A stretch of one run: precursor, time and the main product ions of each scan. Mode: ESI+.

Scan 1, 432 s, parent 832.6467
774.6001: 1.00,
184.0730: 0.15,
773.5081: 0.10,
649.5175: 0.10

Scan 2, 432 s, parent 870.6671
812.6140: 1.00,
870.6676: 0.15,
184.0737: 0.10

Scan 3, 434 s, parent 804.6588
746.6033: 1.00,
804.6523: 0.17,
184.0724: 0.14,
253.0886: 0.06

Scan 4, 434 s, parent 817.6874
759.6348: 1.00,
184.0729: 0.30,
758.5197: 0.07

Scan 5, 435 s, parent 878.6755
820.6196: 1.00,
878.6754: 0.14,
184.0723: 0.12

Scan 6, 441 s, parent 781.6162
781.6086: 1.00,
722.5452: 0.17,
598.5533: 0.11,
579.5316: 0.09,
640.5691: 0.04,
184.0739: 0.03,
389.2919: 0.02,
612.5473: 0.02,
388.2870: 0.01,
762.5944: 0.01,
392.2864: 0.01,
723.5922: 0.01,
759.6188: 0.01,
638.5579: 0.01

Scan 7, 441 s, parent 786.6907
184.0731: 1.00,
185.0761: 0.29,
768.6454: 0.10,
784.1086: 0.09,
125.0001: 0.06

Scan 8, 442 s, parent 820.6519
762.5992: 1.00,
184.0735: 0.21

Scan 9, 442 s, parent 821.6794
763.6025: 1.00,
184.0732: 0.22,
762.5995: 0.08

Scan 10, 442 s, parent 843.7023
785.6511: 1.00,
184.0733: 0.21,
843.7019: 0.17

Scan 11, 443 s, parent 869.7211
811.6665: 1.00,
184.0734: 0.19,
869.7173: 0.12

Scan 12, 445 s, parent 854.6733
796.6190: 1.00,
854.6669: 0.14,
184.0735: 0.12

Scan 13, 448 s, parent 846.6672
788.6142: 1.00,
846.6624: 0.17,
184.0746: 0.11

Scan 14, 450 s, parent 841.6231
783.5725: 1.00,
184.0739: 0.37,
185.0764: 0.09,
782.5760: 0.05

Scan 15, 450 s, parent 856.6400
856.6409: 1.00,
798.6279: 0.31,
184.0731: 0.14,
797.6171: 0.02

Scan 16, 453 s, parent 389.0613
195.0360: 1.00,
116.9680: 0.27,
371.0547: 0.20,
389.0642: 0.07,
134.9787: 0.04

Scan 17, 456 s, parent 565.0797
371.0512: 1.00,
195.0340: 0.24,
565.0830: 0.12,
329.0084: 0.09,
353.0447: 0.04

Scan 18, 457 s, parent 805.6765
805.6715: 1.00,
184.0730: 0.21,
747.6058: 0.16,
796.6268: 0.03,
800.6738: 0.02,
795.6414: 0.02,
736.5471: 0.02,
746.6152: 0.02,
799.6815: 0.01,
773.6473: 0.01,
622.4872: 0.01,
762.5809: 0.01,
185.0786: 0.01,
746.4866: 0.01

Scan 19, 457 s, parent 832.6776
774.6548: 1.00,
184.0734: 0.44,
773.6554: 0.08,
185.0759: 0.06

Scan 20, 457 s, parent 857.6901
799.6605: 1.00,
184.0733: 0.17

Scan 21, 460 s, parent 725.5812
725.5868: 1.00,
59.0629: 0.13,
666.4838: 0.08,
665.4499: 0.05,
542.4955: 0.04,
664.4543: 0.03,
667.4948: 0.03,
609.4028: 0.03,
608.3930: 0.03,
553.3427: 0.02,
552.3425: 0.02,
665.4814: 0.02,
665.4712: 0.01,
610.5192: 0.01

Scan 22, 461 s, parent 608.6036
608.6052: 1.00,
496.2713: 0.73,
552.3354: 0.53,
440.2133: 0.26,
59.0630: 0.20,
495.2670: 0.19,
550.4431: 0.17,
384.1446: 0.16,
552.3132: 0.11,
439.2010: 0.11,
383.1418: 0.08,
551.3259: 0.05,
341.3036: 0.04,
573.4802: 0.03

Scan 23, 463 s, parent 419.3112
419.3116: 1.00,
162.9465: 0.17,
262.2492: 0.12,
410.3110: 0.09,
149.0251: 0.09,
250.2514: 0.04,
314.9857: 0.03,
222.0255: 0.03,
184.0723: 0.03,
118.9218: 0.03,
85.1033: 0.03,
392.3188: 0.03,
127.1495: 0.02,
345.2122: 0.02

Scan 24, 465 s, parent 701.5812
701.5764: 1.00,
59.0630: 0.19,
184.0722: 0.06

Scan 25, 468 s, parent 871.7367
813.6816: 1.00,
184.0739: 0.18,
871.7369: 0.13

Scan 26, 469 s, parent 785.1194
184.0742: 1.00,
781.6237: 0.11,
763.5708: 0.06,
643.6115: 0.06,
767.6330: 0.05,
602.5037: 0.04

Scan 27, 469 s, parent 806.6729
748.6191: 1.00,
184.0728: 0.26,
665.5840: 0.06

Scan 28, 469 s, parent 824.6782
184.0737: 1.00,
813.6831: 0.91,
776.5928: 0.25,
652.5977: 0.13,
766.5718: 0.05,
814.6895: 0.04

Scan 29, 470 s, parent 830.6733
772.6163: 1.00,
830.6729: 0.50,
184.0737: 0.16

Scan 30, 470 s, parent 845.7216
787.6663: 1.00,
184.0739: 0.19,
845.7207: 0.13

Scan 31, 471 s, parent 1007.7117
813.6851: 1.00,
1007.7107: 0.21,
184.0735: 0.12

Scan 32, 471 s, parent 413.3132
413.3161: 1.00,
404.3121: 0.26,
232.9853: 0.24,
293.0056: 0.23,
264.2682: 0.14,
162.9478: 0.13,
250.9923: 0.11,
311.0184: 0.08,
86.0986: 0.03,
236.2391: 0.03,
148.8861: 0.03,
222.0267: 0.02,
136.9317: 0.02,
353.0564: 0.02

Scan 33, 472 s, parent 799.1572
184.0732: 1.00,
787.6663: 0.49,
788.6747: 0.48,
799.1530: 0.18,
750.5778: 0.17,
411.0470: 0.13,
751.5750: 0.11,
627.5875: 0.09,
217.0177: 0.07,
626.5945: 0.06,
605.0657: 0.06

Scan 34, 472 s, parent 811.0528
751.5790: 1.00,
627.5880: 0.54,
184.0725: 0.20,
750.5739: 0.10,
626.5822: 0.07,
792.6682: 0.05

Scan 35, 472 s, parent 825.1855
813.6846: 1.00,
814.6854: 0.90,
184.0739: 0.88,
776.5923: 0.33,
777.5952: 0.24,
652.5995: 0.20,
653.6055: 0.14,
819.6526: 0.10,
766.5383: 0.07,
809.6419: 0.04,
185.0772: 0.04

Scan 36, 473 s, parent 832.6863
774.6360: 1.00,
184.0730: 0.15

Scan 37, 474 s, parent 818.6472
760.5836: 1.00,
818.6484: 0.70,
184.0731: 0.18

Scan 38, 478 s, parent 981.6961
787.6678: 1.00,
981.6954: 0.23,
184.0733: 0.14

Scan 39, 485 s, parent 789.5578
184.0739: 1.00,
195.0360: 0.65,
789.5627: 0.14,
185.0761: 0.11

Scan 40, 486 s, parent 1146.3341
1146.3240: 1.00,
550.6274: 0.34,
551.6304: 0.32,
355.0717: 0.15,
371.0992: 0.15,
1111.2844: 0.13,
445.1176: 0.12,
429.0886: 0.10,
503.1067: 0.06,
281.0508: 0.04,
341.0163: 0.03,
835.6544: 0.03,
889.2177: 0.02,
876.6673: 0.02

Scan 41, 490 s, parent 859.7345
801.6857: 1.00,
184.0740: 0.17,
859.7361: 0.16

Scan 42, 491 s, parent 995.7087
801.6843: 1.00,
995.7120: 0.24,
184.0735: 0.13

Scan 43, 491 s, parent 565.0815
371.0545: 1.00,
195.0362: 0.23,
329.0100: 0.12,
565.0781: 0.10,
310.9953: 0.04

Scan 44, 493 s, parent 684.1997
684.2028: 1.00,
429.0895: 0.25,
341.0181: 0.14,
355.0699: 0.11,
221.0833: 0.04,
281.0545: 0.04,
400.9884: 0.02,
359.0315: 0.02,
147.0662: 0.02,
267.0020: 0.02,
651.1447: 0.02,
475.0051: 0.02,
207.0319: 0.02,
445.1274: 0.01

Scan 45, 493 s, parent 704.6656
704.6646: 1.00,
59.0633: 0.10,
628.6061: 0.04,
184.0744: 0.03,
646.6095: 0.01,
185.0785: 0.01,
262.2512: 0.01,
264.2699: 0.01

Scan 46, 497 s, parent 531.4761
419.3491: 1.00,
475.4115: 0.83,
531.4731: 0.59,
149.0597: 0.48,
195.0343: 0.47,
167.0715: 0.38,
475.4357: 0.32,
237.0832: 0.28,
337.1424: 0.25,
107.0506: 0.23,
411.0381: 0.15,
59.0624: 0.13,
427.0154: 0.12,
413.0392: 0.09

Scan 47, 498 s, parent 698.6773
698.6709: 1.00,
59.0623: 0.12,
425.3247: 0.06,
640.6270: 0.04,
369.3503: 0.03,
640.6041: 0.03,
640.5833: 0.02,
622.6149: 0.02,
551.5036: 0.02,
439.3445: 0.02,
663.5809: 0.02,
504.3477: 0.01,
282.2723: 0.01,
696.4373: 0.01

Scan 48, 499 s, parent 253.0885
195.0367: 1.00,
116.9683: 0.69,
59.0632: 0.46,
253.0900: 0.11,
134.9786: 0.07

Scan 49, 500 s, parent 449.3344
449.3343: 1.00,
428.8289: 0.99,
59.0630: 0.88,
428.3321: 0.72,
410.3280: 0.63,
195.0400: 0.54,
419.3302: 0.42,
255.1040: 0.29,
255.0943: 0.25,
196.0401: 0.22,
419.8337: 0.16,
390.0636: 0.15,
206.0466: 0.07,
253.0873: 0.06

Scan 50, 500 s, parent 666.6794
648.6290: 1.00,
59.0626: 0.49,
631.5666: 0.22,
369.3418: 0.15,
282.2796: 0.13,
264.2649: 0.12,
630.6093: 0.11,
631.5436: 0.08,
311.2932: 0.08,
590.5814: 0.08,
337.2757: 0.07,
649.5453: 0.05,
630.6412: 0.05,
606.9911: 0.04

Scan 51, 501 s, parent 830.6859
830.6938: 1.00,
184.0739: 0.19,
812.6922: 0.14,
823.6706: 0.12,
772.6075: 0.12,
823.6448: 0.08,
668.6525: 0.07,
632.6282: 0.05,
827.6741: 0.05,
763.6413: 0.04,
654.6288: 0.04,
821.7068: 0.03,
764.5927: 0.03,
779.6135: 0.03

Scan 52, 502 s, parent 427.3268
427.3274: 1.00,
418.3218: 0.24,
264.2690: 0.13,
162.9453: 0.13,
222.0199: 0.04,
418.8240: 0.04,
240.0297: 0.02,
295.2054: 0.02,
136.9338: 0.02,
86.0962: 0.02,
406.3434: 0.01,
262.2469: 0.01,
376.3904: 0.01,
184.0716: 0.01

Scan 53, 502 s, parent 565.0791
371.0533: 1.00,
195.0363: 0.26,
329.0065: 0.12,
565.0771: 0.10,
310.9995: 0.05

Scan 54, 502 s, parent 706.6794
706.6830: 1.00,
59.0628: 0.12,
512.4551: 0.12,
184.0748: 0.10,
591.5623: 0.04,
262.2599: 0.03,
630.6160: 0.02,
512.4396: 0.02

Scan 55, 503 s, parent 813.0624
794.6877: 1.00,
632.6332: 0.49,
264.2689: 0.27,
614.6216: 0.15,
650.6432: 0.08,
795.6947: 0.04

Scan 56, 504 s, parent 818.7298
184.0734: 1.00,
760.5816: 0.74,
185.0765: 0.38,
186.0777: 0.23,
800.7036: 0.07

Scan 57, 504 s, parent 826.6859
815.7000: 1.00,
184.0730: 0.31,
778.6102: 0.27,
654.6155: 0.12,
816.7053: 0.06

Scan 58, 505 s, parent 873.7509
815.7005: 1.00,
184.0737: 0.17,
873.7547: 0.15

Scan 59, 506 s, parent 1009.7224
815.7001: 1.00,
1009.7313: 0.24,
184.0736: 0.14

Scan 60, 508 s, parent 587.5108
587.5157: 1.00,
59.0630: 0.52,
552.5081: 0.11,
195.0355: 0.07,
314.2828: 0.05,
393.2957: 0.03,
264.2689: 0.02

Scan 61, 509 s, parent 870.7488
870.7466: 1.00,
812.6152: 0.18,
794.6852: 0.11,
632.6332: 0.05,
184.0724: 0.03,
59.0629: 0.02,
676.6215: 0.02,
614.6207: 0.01,
264.2681: 0.01,
838.6851: 0.01,
837.6842: 0.01,
839.6990: 0.01

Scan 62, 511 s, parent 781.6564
781.6638: 1.00,
721.5857: 0.31,
722.4846: 0.09,
598.4899: 0.08,
721.5312: 0.08,
59.0623: 0.06,
722.5547: 0.06,
184.0732: 0.06,
282.2812: 0.04,
385.2774: 0.04,
648.6276: 0.03,
597.4855: 0.03,
630.6282: 0.03,
661.4983: 0.03

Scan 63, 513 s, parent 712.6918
654.6029: 1.00,
712.6862: 0.83,
59.0632: 0.08,
694.6406: 0.06,
311.2916: 0.05

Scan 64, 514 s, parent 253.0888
195.0358: 1.00,
116.9682: 0.76,
59.0629: 0.47,
253.0891: 0.11,
134.9782: 0.06

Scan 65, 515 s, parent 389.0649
195.0366: 1.00,
116.9685: 0.26,
371.0544: 0.23,
389.0642: 0.07,
134.9784: 0.04

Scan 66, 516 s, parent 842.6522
195.0364: 1.00,
184.0731: 0.41,
784.5867: 0.19,
116.9690: 0.07,
612.6031: 0.04

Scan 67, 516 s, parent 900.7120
253.0892: 1.00,
841.6066: 0.54,
195.0360: 0.29,
706.6766: 0.18,
717.6131: 0.09,
59.0626: 0.06,
842.6825: 0.05,
842.6441: 0.04

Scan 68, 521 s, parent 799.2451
799.2487: 1.00,
411.0471: 0.97,
217.0189: 0.57,
605.0769: 0.33,
587.0577: 0.14,
59.0629: 0.09,
781.0815: 0.07,
184.0748: 0.06

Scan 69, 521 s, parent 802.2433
184.0731: 1.00,
802.2459: 0.90,
59.0632: 0.09,
608.0411: 0.05,
185.0779: 0.05

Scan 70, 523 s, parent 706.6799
706.6810: 1.00,
59.0626: 0.10,
630.6245: 0.03,
547.4761: 0.03,
385.3517: 0.02,
607.6191: 0.02,
262.2567: 0.01,
461.3619: 0.01,
630.6025: 0.01,
689.5658: 0.01,
648.6226: 0.01,
184.0741: 0.01,
385.3352: 0.01,
409.3336: 0.01

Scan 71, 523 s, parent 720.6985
720.6956: 1.00,
59.0621: 0.11,
579.5333: 0.09,
644.6284: 0.02,
644.6503: 0.02,
184.0739: 0.02,
369.3497: 0.02,
662.6494: 0.01

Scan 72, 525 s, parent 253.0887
195.0365: 1.00,
116.9682: 0.73,
59.0629: 0.48,
253.0894: 0.11,
134.9782: 0.07

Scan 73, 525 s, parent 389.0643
195.0361: 1.00,
116.9682: 0.28,
371.0541: 0.20,
389.0663: 0.06

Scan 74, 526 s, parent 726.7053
726.7111: 1.00,
59.0623: 0.10,
658.6308: 0.09,
668.6230: 0.08,
370.3540: 0.06,
658.6071: 0.05,
264.2720: 0.04,
724.3555: 0.03,
708.6927: 0.03,
369.3546: 0.03,
691.5598: 0.03,
297.2822: 0.03,
668.5832: 0.03,
667.4925: 0.03

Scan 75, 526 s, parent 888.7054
253.0892: 1.00,
195.0359: 0.29,
694.6772: 0.16,
59.0628: 0.06,
830.6385: 0.04,
829.6068: 0.04

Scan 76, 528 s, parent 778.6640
778.6644: 1.00,
743.6267: 0.42,
473.3271: 0.11,
761.6317: 0.10,
221.0480: 0.07,
100.1109: 0.05,
491.3385: 0.05,
725.6033: 0.04,
237.0437: 0.03,
193.0186: 0.02,
731.5746: 0.02,
760.7677: 0.02

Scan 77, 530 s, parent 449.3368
449.3402: 1.00,
59.0623: 0.93,
195.0355: 0.16,
196.0422: 0.08,
254.0956: 0.07,
116.9682: 0.06,
419.3290: 0.06,
255.0917: 0.05,
389.0206: 0.04

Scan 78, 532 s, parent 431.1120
237.0823: 1.00,
195.0361: 0.70,
116.9684: 0.17,
431.1143: 0.10

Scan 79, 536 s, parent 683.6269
578.5239: 1.00,
410.3345: 0.68,
665.6650: 0.53,
409.3326: 0.52,
59.0629: 0.45,
384.3203: 0.39,
386.3517: 0.33,
383.3147: 0.28,
385.3469: 0.24,
550.4906: 0.13,
577.5137: 0.12,
647.6575: 0.11,
265.2459: 0.10,
282.2837: 0.07

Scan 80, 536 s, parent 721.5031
721.4979: 1.00,
370.3517: 0.10,
580.5349: 0.08,
369.3452: 0.05,
59.0627: 0.05,
606.5430: 0.04,
663.5205: 0.01,
704.5681: 0.01,
451.2236: 0.01,
663.6168: 0.01,
580.4993: 0.01,
318.2215: 0.01,
451.2101: 0.01,
425.3697: 0.01

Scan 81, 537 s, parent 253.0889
195.0365: 1.00,
116.9682: 0.69,
59.0631: 0.43,
253.0905: 0.11,
134.9784: 0.06

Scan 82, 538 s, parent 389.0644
195.0366: 1.00,
116.9683: 0.30,
371.0547: 0.21,
389.0648: 0.06,
134.9777: 0.04

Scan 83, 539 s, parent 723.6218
723.6208: 1.00,
706.5040: 0.82,
59.0622: 0.20,
650.6314: 0.09,
580.3618: 0.08,
608.5659: 0.07,
370.3558: 0.07,
650.6530: 0.06,
632.6132: 0.06,
663.5175: 0.04,
369.3420: 0.04,
264.2672: 0.04,
311.2958: 0.03

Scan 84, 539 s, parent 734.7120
734.7112: 1.00,
184.0759: 0.23,
437.3636: 0.20,
601.5126: 0.19,
635.6457: 0.17,
463.3797: 0.16,
59.0628: 0.14,
573.4965: 0.13,
551.5040: 0.11,
550.4871: 0.10,
435.3495: 0.08,
491.3990: 0.06,
717.5884: 0.05,
658.6564: 0.03

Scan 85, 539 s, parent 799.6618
799.6576: 1.00,
411.0478: 0.17,
184.0734: 0.13,
217.0171: 0.11,
695.6158: 0.06,
605.0775: 0.05,
672.6296: 0.05,
412.0498: 0.04,
606.0724: 0.02,
59.0638: 0.02,
695.6494: 0.02,
218.0204: 0.01

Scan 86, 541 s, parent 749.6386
632.6313: 1.00,
650.6424: 0.30,
264.2678: 0.23,
59.0619: 0.06,
614.6232: 0.06,
433.3518: 0.05,
432.3462: 0.04

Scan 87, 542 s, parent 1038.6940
389.0670: 1.00,
371.0551: 0.78,
195.0360: 0.52,
1038.6914: 0.26,
844.6794: 0.15,
1021.8400: 0.08,
844.7405: 0.05,
1021.8082: 0.04,
429.3710: 0.04,
310.3158: 0.04

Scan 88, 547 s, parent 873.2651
873.2670: 1.00,
184.0732: 0.10,
59.0633: 0.07,
815.6959: 0.05,
195.0343: 0.04,
855.0906: 0.01,
814.6508: 0.01

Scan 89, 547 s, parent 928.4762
928.4785: 1.00,
901.4714: 0.14,
870.4293: 0.04,
59.0631: 0.02,
843.4363: 0.02,
869.6145: 0.01,
925.4821: 0.01,
866.5511: 0.01,
577.5291: 0.01,
827.3444: 0.01,
843.4071: 0.01,
870.7166: 0.01,
869.6447: 0.01,
655.4839: 0.01

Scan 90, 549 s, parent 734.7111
575.5007: 1.00,
461.3619: 0.28,
437.3642: 0.18,
734.7141: 0.12,
184.0727: 0.05,
463.3769: 0.04

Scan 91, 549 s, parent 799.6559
799.6603: 1.00,
184.0735: 0.12,
411.0496: 0.12,
217.0176: 0.07,
59.0622: 0.04,
412.0397: 0.04,
781.7198: 0.03,
782.6859: 0.02,
605.0828: 0.02,
605.4835: 0.02,
597.4999: 0.02,
598.4849: 0.02,
502.3983: 0.02,
340.2892: 0.02

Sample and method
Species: Homo sapiens
Study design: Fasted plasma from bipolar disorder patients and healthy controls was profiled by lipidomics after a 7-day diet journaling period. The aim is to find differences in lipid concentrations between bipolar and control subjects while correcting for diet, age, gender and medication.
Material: fasted plasma
Method: positive mode QTOF
Clinical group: bipolar disorder (type I)
Study: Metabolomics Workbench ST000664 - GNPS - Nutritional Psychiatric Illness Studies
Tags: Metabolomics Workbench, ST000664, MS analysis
